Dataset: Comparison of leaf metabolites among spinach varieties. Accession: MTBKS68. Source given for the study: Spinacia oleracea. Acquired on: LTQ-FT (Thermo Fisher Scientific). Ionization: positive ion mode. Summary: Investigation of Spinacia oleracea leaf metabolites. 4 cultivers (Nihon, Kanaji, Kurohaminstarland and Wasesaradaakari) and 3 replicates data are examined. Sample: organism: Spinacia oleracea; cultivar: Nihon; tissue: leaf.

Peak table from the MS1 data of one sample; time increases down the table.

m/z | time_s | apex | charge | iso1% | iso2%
380.040 | 1555 | 5.9e3 | - | - | -
1119.521 | 1557 | 2.9e4 | - | - | -
609.264 | 1557 | 1.8e4 | - | - | -
812.413 | 1557 | 9.5e3 | - | - | -
347.076 | 1559 | 2.5e4 | - | - | -
679.368 | 1559 | 2.5e4 | - | - | -
810.400 | 1559 | 2.1e4 | 2 | 88 | -
224.185 | 1559 | 1.5e4 | - | - | -
198.185 | 1559 | 1.3e4 | - | - | -
377.041 | 1566 | 4.5e4 | - | - | -
763.281 | 1566 | 2.2e4 | - | - | -
1029.428 | 1575 | 1.4e4 | - | - | -
143.118 | 1578 | 1.1e4 | - | - | -
378.026 | 1580 | 1.5e4 | - | - | -
652.267 | 1582 | 3.4e4 | 2 | 55 | -
142.097 | 1585 | 3.2e4 | - | - | -
1274.592 | 1585 | 3.1e4 | - | - | -
957.468 | 1585 | 2.6e4 | - | - | -
609.144 | 1585 | 2.5e4 | - | - | -
1284.554 | 1585 | 2.1e4 | - | - | -
249.206 | 1585 | 1.8e4 | - | - | -
361.092 | 1585 | 1.8e4 | - | - | -
1028.928 | 1589 | 2.9e4 | 1 | 46 | -
391.284 | 1589 | 1.4e4 | - | - | -
607.260 | 1595 | 4.2e4 | - | - | -
971.484 | 1595 | 3.3e4 | - | - | -
394.332 | 1597 | 2.1e4 | - | - | -
376.042 | 1597 | 2.0e4 | - | - | -
540.600 | 1597 | 7.1e3 | - | - | -
541.280 | 1599 | 2.0e4 | - | - | -
1029.262 | 1601 | 4.7e4 | - | - | -
1029.596 | 1601 | 3.0e4 | - | - | -
1110.568 | 1601 | 1.7e4 | - | - | -
1029.095 | 1603 | 3.4e4 | 3 | 95 | -
1089.510 | 1603 | 2.3e4 | - | - | -
1110.713 | 1603 | 1.9e4 | - | - | -
731.464 | 1603 | 1.8e4 | - | - | -
810.399 | 1603 | 1.6e4 | - | - | -
1110.281 | 1603 | 1.5e4 | - | - | -
469.353 | 1603 | 1.5e4 | - | - | -
825.352 | 1609 | 2.7e4 | 1 | 36 | -
731.297 | 1609 | 1.8e4 | 3 | 117 | -
825.372 | 1609 | 1.8e4 | - | - | -
142.098 | 1611 | 3.0e4 | - | - | -
971.496 | 1611 | 1.2e4 | - | - | -
839.370 | 1616 | 3.9e4 | - | - | -
173.698 | 1620 | 1.5e4 | - | - | -
173.696 | 1620 | 9.3e3 | - | - | -
260.548 | 1621 | 5.0e4 | 2 | 18 | -
706.543 | 1621 | 4.9e4 | - | - | -
260.544 | 1621 | 4.5e4 | - | - | -
173.697 | 1621 | 1.4e4 | - | - | -
394.339 | 1621 | 1.3e4 | - | - | -
521.065 | 1623 | 2.3e4 | - | - | -
706.818 | 1623 | 2.0e4 | - | - | -
520.592 | 1623 | 1.9e4 | - | - | -
1041.120 | 1625 | 5.0e4 | 1 | 50 | 24
540.567 | 1625 | 2.5e4 | - | - | -
249.206 | 1625 | 1.9e4 | - | - | -
1129.366 | 1627 | 1.9e4 | 1 | 72 | -
236.184 | 1629 | 3.7e4 | - | - | -
1495.739 | 1629 | 1.8e4 | - | - | -
649.287 | 1631 | 4.3e4 | - | - | -
142.097 | 1631 | 3.8e4 | - | - | -
518.725 | 1633 | 3.5e4 | - | - | -
381.035 | 1635 | 1.8e4 | - | - | -
142.097 | 1636 | 3.6e4 | - | - | -
777.299 | 1636 | 3.6e4 | - | - | -
597.920 | 1636 | 2.2e4 | - | - | -
541.281 | 1636 | 1.9e4 | - | - | -
970.870 | 1636 | 1.6e4 | - | - | -
776.898 | 1638 | 2.7e4 | - | - | -
187.133 | 1638 | 2.2e4 | - | - | -
743.296 | 1638 | 1.6e4 | - | - | -
810.433 | 1638 | 1.3e4 | - | - | -
776.998 | 1641 | 4.9e4 | - | - | -
706.361 | 1641 | 4.5e4 | - | - | -
503.336 | 1641 | 3.2e4 | - | - | -
812.415 | 1641 | 1.6e4 | - | - | -
537.123 | 1641 | 1.2e4 | - | - | -
706.726 | 1643 | 4.9e4 | - | - | -
266.232 | 1643 | 4.5e4 | - | - | -
777.199 | 1643 | 3.7e4 | - | - | -
777.098 | 1643 | 3.4e4 | - | - | -
224.185 | 1643 | 1.7e4 | - | - | -
863.661 | 1643 | 1.0e4 | - | - | -
1439.633 | 1645 | 5.0e4 | - | - | -
706.818 | 1645 | 3.9e4 | - | - | -
863.330 | 1645 | 2.0e4 | - | - | -
706.908 | 1645 | 1.9e4 | - | - | -
1441.638 | 1645 | 1.7e4 | - | - | -
249.206 | 1647 | 1.8e4 | - | - | -
391.284 | 1647 | 9.0e3 | - | - | -
377.041 | 1649 | 4.5e4 | - | - | -
781.437 | 1649 | 4.1e4 | - | - | -
811.447 | 1649 | 3.5e4 | - | - | -
647.666 | 1649 | 2.3e4 | - | - | -
810.399 | 1649 | 1.8e4 | - | - | -
143.118 | 1649 | 1.1e4 | - | - | -
647.749 | 1651 | 3.6e4 | - | - | -
